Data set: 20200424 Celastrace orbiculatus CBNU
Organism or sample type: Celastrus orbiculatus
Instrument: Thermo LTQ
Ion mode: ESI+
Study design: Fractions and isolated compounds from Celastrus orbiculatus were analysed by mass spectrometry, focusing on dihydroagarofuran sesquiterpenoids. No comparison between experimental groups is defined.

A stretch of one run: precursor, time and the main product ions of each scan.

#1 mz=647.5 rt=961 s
603.6 29
559.4 30
535.3 70
515.6 7
491.4 10
447.4 14
323.0 9
321.2 40
309.1 16
305.1 13
303.3 16
299.3 14
277.3 100
265.1 10
261.3 9
235.2 19
233.2 15
221.0 9

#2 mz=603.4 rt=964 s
585.4 8
559.4 26
515.6 26
491.4 100
447.4 14
403.4 14
321.2 50
309.2 10
305.2 11
303.3 11
299.2 26
279.2 12
277.3 81
265.2 10
235.1 11
233.2 20
221.1 9
209.2 11

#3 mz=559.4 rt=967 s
515.4 16
471.3 13
447.4 94
403.3 8
359.3 12
323.3 7
321.3 21
303.3 6
279.2 6
277.2 100
265.1 6
255.2 9
235.1 11
233.1 8
221.1 9
209.1 7
177.0 9
165.0 5

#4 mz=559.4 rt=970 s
515.4 16
471.4 17
447.4 88
403.4 8
359.3 12
323.2 8
321.3 22
303.3 8
277.2 100
265.2 8
255.2 12
235.2 12
233.2 10
221.1 9
209.1 5
191.1 6
177.0 9
165.0 5

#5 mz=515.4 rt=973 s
427.4 5
403.3 100
359.3 6
321.3 25
315.2 11
277.2 27
233.1 7
209.1 11
177.0 7
165.0 4

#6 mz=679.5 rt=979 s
661.5 21
635.5 100
591.3 37
547.5 36
529.3 25
503.5 21
485.4 30
459.3 29
441.2 21
415.5 32
397.3 36
371.2 26
353.2 76
327.2 23
309.2 49
267.3 14
265.2 46
221.2 49

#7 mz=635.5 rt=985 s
617.4 38
591.5 100
547.4 77
529.4 19
503.4 64
485.4 15
459.3 14
441.3 47
397.3 59
371.3 17
353.2 48
327.4 23
311.3 29
309.1 45
267.2 14
265.2 41
221.2 40
219.0 14

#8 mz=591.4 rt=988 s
547.4 100
503.4 69
459.4 14
441.3 11
415.4 25
397.4 24
371.4 9
355.3 9
353.3 59
327.4 19
309.2 25
283.2 9
265.2 36
223.3 12
221.0 61
219.2 8
177.0 44
175.0 8

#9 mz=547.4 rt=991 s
529.3 24
503.5 95
459.3 91
441.3 30
415.3 36
397.3 37
371.3 18
353.4 42
327.3 33
309.2 79
283.1 16
267.4 14
265.2 83
223.2 11
221.1 85
219.1 17
177.0 100
175.0 19

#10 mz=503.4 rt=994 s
485.3 26
459.4 100
441.4 18
415.3 99
397.3 33
371.3 23
353.3 28
327.3 14
311.4 11
309.1 65
283.2 24
267.3 11
265.3 47
239.1 14
223.1 9
221.1 64
177.0 98
175.1 9

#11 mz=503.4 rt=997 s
485.3 17
459.4 100
441.4 9
415.3 76
397.3 16
371.4 31
353.3 27
327.3 31
311.3 9
309.2 52
283.3 19
267.3 8
265.1 47
223.2 9
221.1 45
219.1 11
177.0 90
175.0 17

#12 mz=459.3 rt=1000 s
441.3 23
415.4 67
397.3 7
371.4 79
353.3 35
327.3 17
309.1 29
283.2 10
267.3 8
265.2 56
239.2 11
223.2 7
221.2 54
219.1 6
177.0 100
175.0 10
133.0 51

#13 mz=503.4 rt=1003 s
485.2 12
459.4 81
441.3 5
415.4 76
397.3 27
371.3 32
353.3 31
327.3 11
309.3 38
283.2 11
267.3 8
265.1 44
262.9 5
239.2 8
221.0 49
219.2 9
177.0 100
175.0 11

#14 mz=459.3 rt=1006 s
441.3 14
415.4 73
397.4 13
371.3 80
353.3 34
327.2 16
309.2 35
283.2 15
265.2 45
239.1 11
223.1 5
221.1 55
219.2 12
177.0 100
175.1 14
132.9 53

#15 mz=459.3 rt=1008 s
441.3 19
415.4 66
397.2 7
371.3 58
353.2 34
327.3 23
309.2 24
283.2 14
265.2 34
239.3 16
223.2 11
221.1 38
219.1 4
177.0 100
174.9 11
133.0 36

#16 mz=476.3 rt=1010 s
399.2 5
336.9 100
319.1 4
277.0 46
259.1 48
217.1 38
203.1 5
199.1 24
159.0 34
157.1 10

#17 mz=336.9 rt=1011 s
295.2 50
277.0 94
259.1 100
235.2 27
217.1 74
203.0 7
199.1 25
189.0 5
159.0 63
157.0 22

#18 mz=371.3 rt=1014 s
353.3 20
327.2 46
309.3 7
283.2 47
265.2 32
239.3 4
221.1 39
177.1 96
132.9 100

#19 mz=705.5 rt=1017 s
661.4 41
617.4 36
579.5 25
573.4 13
485.4 13
441.3 11
387.3 8
353.3 14
335.3 58
323.4 9
309.2 15
299.3 18
291.3 100
279.3 15
255.2 14
247.4 10
235.2 8
221.1 18

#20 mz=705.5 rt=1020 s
661.5 39
617.5 31
579.4 21
573.2 18
529.4 11
353.2 16
343.3 14
335.1 49
317.4 15
309.2 21
305.3 10
299.3 18
291.3 100
279.2 14
265.0 11
247.3 31
235.0 18
221.2 12

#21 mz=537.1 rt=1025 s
519.2 100
397.3 8
359.2 99
355.3 4
299.2 4
281.0 5
275.1 14
233.1 5
215.1 12

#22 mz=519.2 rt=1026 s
397.3 25
355.2 36
337.3 16
275.2 53
233.2 19
215.1 100
197.1 5
187.0 21
159.1 4

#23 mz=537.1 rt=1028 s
519.2 100
397.2 8
359.2 6
355.2 8
275.0 19
233.1 7
215.1 19

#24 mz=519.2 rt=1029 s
459.4 5
397.2 29
355.2 46
337.3 21
275.1 74
233.2 28
215.1 100
205.1 5
197.0 9
187.2 31
173.1 7

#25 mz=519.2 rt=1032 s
508.1 4
397.3 19
355.2 28
280.9 6
275.1 54
247.2 6
233.0 16
215.2 100
205.2 5
197.1 17
191.0 6
187.1 15
173.2 13
159.1 5

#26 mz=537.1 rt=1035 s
520.0 6
519.1 100
503.4 6
425.3 16
415.4 6
355.3 11
298.8 5
281.2 15
275.2 13
233.0 4
215.1 10

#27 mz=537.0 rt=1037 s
527.8 8
520.2 31
519.1 100
518.2 8
504.5 29
503.1 26
492.3 6
491.5 7
490.4 7
465.4 8
424.1 6
359.4 6
312.1 6
299.0 10
281.1 35
275.2 18
233.2 7
215.1 15

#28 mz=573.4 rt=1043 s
529.4 11
485.5 13
447.3 88
403.3 6
379.2 5
359.2 14
335.3 17
309.2 7
291.2 100
265.1 5
255.2 8
253.1 6
247.3 9
235.1 14
221.1 5
209.1 5
177.0 9
165.1 5

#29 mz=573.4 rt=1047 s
529.5 10
485.5 13
447.4 100
403.2 5
359.3 11
341.2 6
335.3 18
317.2 5
291.2 81
255.2 8
253.1 4
247.2 6
235.2 10
221.2 7
209.1 4
177.1 7
165.0 4

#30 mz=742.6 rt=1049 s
675.6 83
675.0 6
657.5 100
639.5 16
621.6 5
461.4 12
449.4 22
